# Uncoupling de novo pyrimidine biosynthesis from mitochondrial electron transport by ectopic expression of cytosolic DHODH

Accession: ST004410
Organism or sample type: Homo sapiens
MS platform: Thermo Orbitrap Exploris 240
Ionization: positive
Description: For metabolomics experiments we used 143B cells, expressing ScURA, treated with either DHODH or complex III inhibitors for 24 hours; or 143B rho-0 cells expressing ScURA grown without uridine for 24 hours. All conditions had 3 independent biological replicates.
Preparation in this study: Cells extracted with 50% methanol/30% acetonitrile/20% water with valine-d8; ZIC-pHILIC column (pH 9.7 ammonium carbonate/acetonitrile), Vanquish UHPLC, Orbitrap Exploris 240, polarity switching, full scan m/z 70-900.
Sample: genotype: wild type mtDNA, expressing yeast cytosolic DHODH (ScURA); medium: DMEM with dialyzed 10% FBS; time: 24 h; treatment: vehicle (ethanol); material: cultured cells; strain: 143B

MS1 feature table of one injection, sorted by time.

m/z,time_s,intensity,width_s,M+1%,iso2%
218.150,487,1.8e5,6,-,-
449.088,487,1.8e5,6,-,-
284.033,487,1.6e5,10,-,-
283.175,487,1.1e5,9,-,-
147.169,487,9.0e4,5,-,-
381.104,488,6.1e5,7,18,-
151.096,488,5.2e5,101,-,-
222.029,488,4.7e5,21,-,-
162.076,488,4.0e5,10,-,-
184.088,488,2.1e5,4,-,-
535.121,488,1.6e5,5,-,-
98.060,488,9.5e4,4,-,-
258.110,489,1.0e6,4,-,-
176.055,489,3.5e5,11,-,-
274.069,489,2.5e5,9,-,-
246.156,489,2.1e5,10,-,-
358.164,489,1.9e5,13,-,-
417.143,489,1.6e5,9,-,-
403.086,489,1.2e5,5,-,-
169.058,489,1.2e5,7,-,-
308.579,489,1.1e5,6,-,-
834.062,489,1.1e5,8,-,-
396.332,489,1.0e5,71,-,-
375.091,489,1.0e5,6,-,-
142.123,489,9.6e4,6,-,-
401.216,489,9.1e4,5,-,-
199.144,489,8.9e4,5,-,-
234.077,490,6.1e5,13,-,-
118.061,490,2.2e5,11,-,-
456.201,490,1.9e5,6,-,-
485.130,490,1.8e5,8,-,-
219.097,490,1.2e5,4,-,-
158.045,490,1.2e5,6,-,-
331.077,490,8.8e4,12,-,-
286.238,490,8.5e4,37,-,-
103.087,490,7.8e4,14,-,-
220.019,490,7.1e4,5,-,-
548.172,491,2.0e5,9,-,-
416.112,491,1.9e5,9,-,-
582.211,491,1.3e5,8,-,-
382.019,491,1.2e5,9,-,-
129.066,491,1.2e5,9,-,-
250.051,491,1.1e5,10,-,-
228.037,491,1.0e5,7,-,-
774.772,491,8.8e4,13,-,-
531.137,491,8.7e4,7,-,-
352.055,491,8.5e4,9,-,-
870.751,491,7.8e4,9,-,-
101.060,491,7.4e4,5,-,-
791.155,492,3.5e5,16,23,-
176.103,492,2.0e5,9,-,-
813.137,492,1.5e5,11,60,-
361.075,492,1.4e5,7,-,-
275.053,492,1.2e5,8,-,-
507.112,492,1.0e5,6,-,-
297.243,492,9.3e4,131,-,-
237.196,492,8.4e4,56,-,-
192.024,492,8.0e4,7,-,-
209.138,492,7.6e4,29,-,-
519.179,493,1.7e5,16,-,-
348.071,493,1.7e5,12,-,-
568.184,493,1.6e5,13,-,-
146.081,493,1.4e5,109,-,-
869.608,493,1.2e5,11,-,-
159.076,493,1.0e5,6,-,-
315.159,493,9.1e4,10,-,-
148.057,493,8.4e4,9,-,-
147.073,493,7.2e4,16,-,-
306.264,493,7.0e4,6,-,-
520.084,493,6.8e4,5,-,-
306.076,494,1.4e5,14,-,-
359.000,494,1.2e5,10,-,-
249.108,494,9.2e4,7,-,-
423.183,494,7.4e4,6,-,-
331.002,494,7.1e4,16,-,-
490.177,494,2.1e5,14,-,-
755.142,494,2.0e5,19,-,-
395.013,494,1.1e5,8,-,-
324.046,494,1.0e5,10,-,-
310.113,495,1.2e5,9,-,-
833.984,495,9.1e4,6,-,-
375.026,495,8.1e4,10,-,-
251.097,495,6.6e4,7,-,-
365.106,496,1.1e6,13,15,-
258.110,496,5.3e5,4,-,-
178.009,496,2.6e5,10,-,-
212.090,496,1.7e5,6,-,-
225.196,496,1.4e5,35,-,-
336.140,496,1.3e5,10,-,-
276.167,496,1.1e5,11,-,-
178.123,496,1.1e5,67,-,-
231.994,496,1.1e5,14,-,-
285.119,496,1.0e5,10,-,-
264.055,496,9.9e4,15,-,-
576.194,496,9.4e4,9,-,-
139.018,496,8.0e4,33,-,-
399.131,496,7.6e4,6,-,-
470.055,496,7.5e4,8,-,-
337.018,497,2.0e5,11,-,-
381.080,497,1.2e5,13,-,-
497.048,497,1.1e5,9,-,-
355.012,497,1.1e5,9,-,-
339.013,497,1.0e5,8,-,-
231.989,497,8.8e4,12,-,-
232.986,498,5.8e5,13,-,-
250.094,498,5.2e5,9,-,-
373.031,498,2.3e5,12,-,-
506.068,498,1.4e5,8,-,-
834.525,498,8.7e4,7,-,-
323.002,499,1.1e6,8,9,42
344.984,499,5.5e5,7,-,-
298.097,499,4.9e5,12,15,-
224.164,499,3.9e5,403,-,-
346.980,499,1.9e5,8,-,-
139.988,499,1.2e5,13,-,-
458.035,499,1.1e5,7,-,-
442.185,499,1.0e5,9,-,-
326.995,499,8.7e4,6,-,-
263.087,499,8.5e4,9,-,-
324.000,499,7.9e4,7,-,-
644.997,499,7.7e4,6,-,-
67.566,500,3.4e5,6,-,-
489.115,500,3.3e5,9,-,-
456.040,500,2.2e5,7,-,-
272.018,500,1.9e5,11,-,-
834.059,500,1.5e5,5,-,-
340.028,500,1.5e5,14,-,-
246.079,500,1.2e5,20,-,-
354.123,500,8.8e4,9,-,-
235.092,500,7.3e4,14,-,-
282.155,500,6.7e4,138,-,-
88.039,501,1.1e6,11,-,-
187.001,501,9.2e5,13,7,43
186.078,501,4.4e5,3,-,-
228.028,501,2.8e5,12,-,-
74.024,501,2.5e5,10,-,-
306.181,501,2.2e5,36,-,-
252.973,501,1.2e5,12,-,-
230.023,501,1.2e5,11,-,-
112.087,501,9.4e4,37,-,-
476.161,502,7.8e5,9,20,-
116.034,502,5.7e5,11,-,-
205.082,502,2.1e5,9,-,-
185.079,502,2.0e5,11,-,-
819.029,502,1.4e5,9,-,-
199.180,502,1.2e5,374,-,-
199.169,502,9.0e4,371,-,-
234.984,502,8.9e4,12,-,-
257.153,502,7.8e4,29,-,-
426.992,502,7.7e4,6,-,-
893.290,502,7.0e4,7,-,-
140.996,502,6.7e4,11,-,-
797.047,503,3.6e5,9,29,32
293.098,503,2.4e5,7,-,-
310.095,503,1.0e5,21,-,-
446.187,503,7.4e4,12,-,-
67.566,504,9.2e5,4,-,-
834.216,504,1.3e5,9,-,-
777.727,504,1.2e5,11,-,-
191.111,504,1.2e5,34,-,-
830.132,504,9.0e4,9,-,-
777.805,504,8.7e4,7,-,-
163.060,504,7.9e4,21,-,-
821.024,504,6.8e4,5,-,-
184.069,505,4.7e5,9,-,-
343.124,505,3.1e5,14,-,-
777.495,505,2.9e5,19,-,-
608.063,505,2.2e5,14,-,-
67.677,505,2.0e5,5,-,-
835.782,505,6.7e4,7,-,-
225.168,505,6.6e4,14,-,-
360.150,506,4.4e5,32,-,-
842.286,506,3.2e5,11,-,-
834.370,506,1.5e5,10,-,-
268.139,506,1.4e5,123,-,-
869.895,506,1.3e5,15,-,-
777.649,506,1.2e5,10,-,-
869.608,506,1.1e5,13,-,-
383.218,506,9.3e4,22,-,-
774.701,506,8.5e4,15,-,-
394.316,506,7.0e4,27,-,-
316.285,506,6.6e4,33,-,-
777.110,507,7.6e5,23,-,-
777.264,507,6.2e5,25,-,-
302.064,507,2.3e5,19,-,-
388.181,507,2.1e5,21,-,-
214.099,507,2.0e5,34,-,-
325.113,507,1.7e5,22,-,-
870.181,507,1.6e5,13,-,-
870.609,507,1.2e5,8,-,-
152.023,507,1.0e5,6,-,-
89.071,507,7.0e4,35,-,-
777.341,507,5.3e5,8,-,-
608.056,507,2.9e5,12,-,-
212.088,507,1.8e5,24,-,-
870.467,507,1.5e5,18,-,-
870.323,507,1.3e5,20,-,-
226.926,507,7.5e4,15,-,-
264.253,507,7.5e4,41,-,-
714.810,507,7.2e4,12,-,-
267.195,507,6.8e4,88,-,-
284.053,508,3.6e5,13,-,-
777.572,508,2.5e5,7,-,-
572.068,508,2.2e5,12,23,-
841.450,508,1.9e5,10,-,-
105.074,508,1.6e5,33,-,-
260.053,508,1.3e5,11,-,-
840.365,508,1.2e5,15,-,-
869.751,508,1.0e5,26,-,-
721.817,508,8.6e4,19,-,-
690.204,508,7.6e4,11,-,-
892.543,508,7.2e4,10,-,-
67.677,509,2.9e5,9,-,-
69.457,509,1.8e5,11,-,-
213.095,509,1.7e5,23,-,-
187.071,509,1.7e5,12,-,-
315.059,509,1.6e5,9,-,-
747.553,509,1.2e5,7,-,-
152.023,509,1.1e5,8,-,-
897.063,509,9.5e4,7,-,-
838.201,509,7.8e4,11,-,-
776.955,510,5.4e5,8,-,-
834.139,510,1.3e5,11,-,-
96.044,510,1.2e5,12,-,-
809.012,510,1.0e5,12,-,-
840.784,510,1.0e5,7,-,-
721.674,510,9.9e4,12,-,-
193.134,510,9.0e4,39,-,-
289.237,510,6.9e4,29,-,-
841.701,511,1.2e6,32,97,-
144.066,511,6.3e5,10,-,-
842.203,511,4.9e5,22,-,-
407.166,511,4.9e5,9,19,-
126.055,511,3.0e5,9,-,-
241.031,511,1.7e5,15,-,-
212.102,511,1.6e5,32,-,-
400.244,511,1.5e5,29,-,-
204.082,511,1.4e5,7,-,-
204.093,511,1.2e5,8,-,-
228.196,511,1.2e5,46,-,-
837.030,511,1.0e5,10,-,-
332.186,511,9.1e4,133,-,-
811.169,511,7.2e4,10,-,-
127.039,511,7.1e4,10,-,-
711.152,511,6.8e4,20,-,-
615.155,512,4.5e5,10,25,-
415.175,512,2.8e5,12,-,-
714.561,512,1.1e5,12,66,-
815.604,512,1.0e5,9,-,-
215.094,512,8.8e4,34,-,-
213.092,512,7.6e4,32,-,-
361.154,512,7.3e4,20,-,-
292.103,512,7.1e4,6,-,-
841.618,513,9.2e5,28,135,-
522.203,513,3.1e5,19,24,-
98.060,513,1.6e5,13,-,-
842.536,513,1.5e5,8,-,-
747.637,513,1.4e5,19,-,-
721.889,513,1.2e5,11,-,-
160.133,513,1.1e5,17,-,-
653.147,513,1.0e5,20,-,-
97.028,513,7.7e4,10,-,-
212.104,513,7.3e4,26,-,-
841.785,514,1.2e6,33,-,-
324.059,514,2.0e5,12,-,-
815.421,514,1.6e5,7,-,-
313.176,514,9.0e4,35,-,-
896.963,514,8.8e4,10,-,-
274.092,514,8.5e4,11,-,-
815.785,514,8.1e4,9,-,-
721.531,514,7.4e4,7,-,-
214.102,514,7.2e4,15,-,-
842.119,515,8.2e5,16,-,-
777.418,515,4.7e5,9,-,-
776.878,515,3.2e5,12,-,-
815.512,515,1.1e5,22,-,-
777.727,515,8.7e4,6,-,-
784.053,515,8.2e4,19,-,-
777.033,516,4.9e5,22,-,-
842.453,516,1.3e5,24,56,-
70.008,516,8.3e4,21,-,-
262.103,517,3.0e5,12,16,-
277.139,517,3.0e5,9,-,-
97.991,517,1.1e5,36,-,-
834.447,517,7.7e4,10,-,-
664.009,517,7.7e4,16,-,-
426.992,517,7.6e4,14,-,-
841.534,518,4.5e5,30,-,-
652.053,518,3.9e5,9,22,-
235.092,518,2.6e5,8,-,-
339.264,518,1.7e5,25,-,-
285.119,518,1.2e5,7,-,-
843.535,518,8.0e4,6,-,-
896.762,518,8.0e4,12,-,-
315.159,518,7.0e4,7,-,-
217.082,518,6.8e4,6,-,-
777.187,519,7.7e5,21,-,-
365.106,519,3.5e5,7,15,-
156.991,519,1.6e5,37,-,-
472.001,519,1.3e5,6,-,-
519.179,519,1.0e5,6,-,-
721.745,519,9.8e4,12,-,-
190.993,519,8.9e4,4,-,-
156.981,519,8.6e4,33,-,-
450.019,520,5.7e5,9,13,-
234.077,520,4.2e5,6,-,-
284.197,520,3.6e5,23,14,-
263.124,520,2.6e5,6,-,-
146.165,520,1.0e5,6,-,-
527.158,520,9.4e4,12,-,-
271.104,520,7.9e4,8,-,-
123.040,520,7.0e4,34,-,-
115.964,520,6.8e4,28,-,-
88.076,521,2.3e5,387,-,-
330.073,521,2.0e5,7,-,-
156.077,521,1.1e5,10,-,-
142.948,521,1.9e5,8,-,-
262.907,521,1.3e5,5,-,-
706.066,522,3.3e5,6,18,-
90.091,522,2.9e5,26,-,-
358.876,522,1.7e5,5,-,-
240.925,522,1.1e5,5,-,-
338.902,522,6.7e4,6,-,-
460.825,523,2.7e5,7,-,-
138.055,524,4.4e5,9,-,-
205.090,524,3.4e5,8,-,-
221.077,524,2.4e5,8,-,-
514.838,524,1.5e5,24,-,-
248.088,524,8.5e4,9,-,-
834.371,524,8.3e4,13,-,-
654.771,524,8.3e4,7,-,-
578.776,524,7.8e4,8,-,-
573.820,525,1.2e5,19,-,-
476.828,525,7.8e4,23,-,-
834.294,525,7.4e4,7,-,-
433.887,526,6.4e5,24,6,-
658.742,526,1.6e5,17,-,-
353.921,526,1.2e5,26,-,-
98.984,527,1.0e6,5,-,-
653.787,527,1.6e5,16,-,-
849.867,527,1.0e5,16,100,-
636.760,527,8.3e4,17,-,-
777.649,527,7.0e4,11,-,-
336.894,528,7.5e5,25,-,-
556.794,528,1.3e5,18,-,-
188.958,528,1.2e5,16,-,-
850.117,528,8.4e4,8,-,-
712.294,529,1.8e5,14,-,-
492.008,529,1.5e5,9,-,-
712.366,529,1.5e5,4,-,-
190.957,529,1.2e5,15,-,-
838.673,529,1.0e5,11,-,-
630.321,529,8.7e4,10,-,-
400.901,529,8.7e4,15,-,-
413.897,529,7.4e4,24,-,-
335.074,530,6.4e5,10,13,-
414.884,530,3.3e5,24,14,14
430.862,530,2.7e5,29,-,-
712.080,530,2.7e5,15,-,-
766.469,530,1.2e5,19,-,-
766.700,531,3.4e5,12,-,-
766.778,531,3.3e5,16,-,-
712.223,531,2.8e5,10,-,-
507.919,531,1.6e5,14,-,-
490.892,531,1.6e5,14,-,-
311.965,531,1.5e5,16,-,-
767.163,531,1.1e5,17,-,-
605.896,531,1.0e5,12,-,-
774.314,531,9.9e4,12,-,-
338.077,531,8.7e4,10,-,-
815.694,531,8.6e4,20,-,-
849.948,531,8.2e4,10,-,-
203.007,531,7.3e4,17,-,-
664.608,531,6.9e4,9,-,-
196.961,532,8.1e5,13,-,-
116.011,532,3.9e5,12,-,-
830.508,532,3.4e5,8,-,-
766.932,532,2.6e5,15,-,-
294.938,532,2.5e5,13,-,-
711.865,532,1.6e5,16,-,-
409.942,532,1.6e5,13,-,-
850.033,532,1.3e5,11,-,-
213.988,532,1.1e5,12,-,-
418.857,532,1.1e5,19,-,-
588.869,532,1.0e5,14,-,-
373.912,532,9.8e4,27,-,-
838.589,532,7.1e4,8,-,-
549.511,532,6.6e4,17,-,-
392.915,533,2.8e5,14,-,-
766.623,533,2.6e5,18,-,-
830.341,533,2.1e5,11,139,-
766.546,533,1.9e5,13,-,-
767.009,533,1.5e5,32,-,-
357.934,533,1.2e5,15,-,-
332.885,533,1.0e5,18,-,-
711.793,533,9.2e4,12,-,-
719.937,533,9.0e4,13,-,-
275.935,533,7.8e4,14,-,-
140.011,533,7.0e4,11,-,-
766.855,534,3.7e5,15,-,-
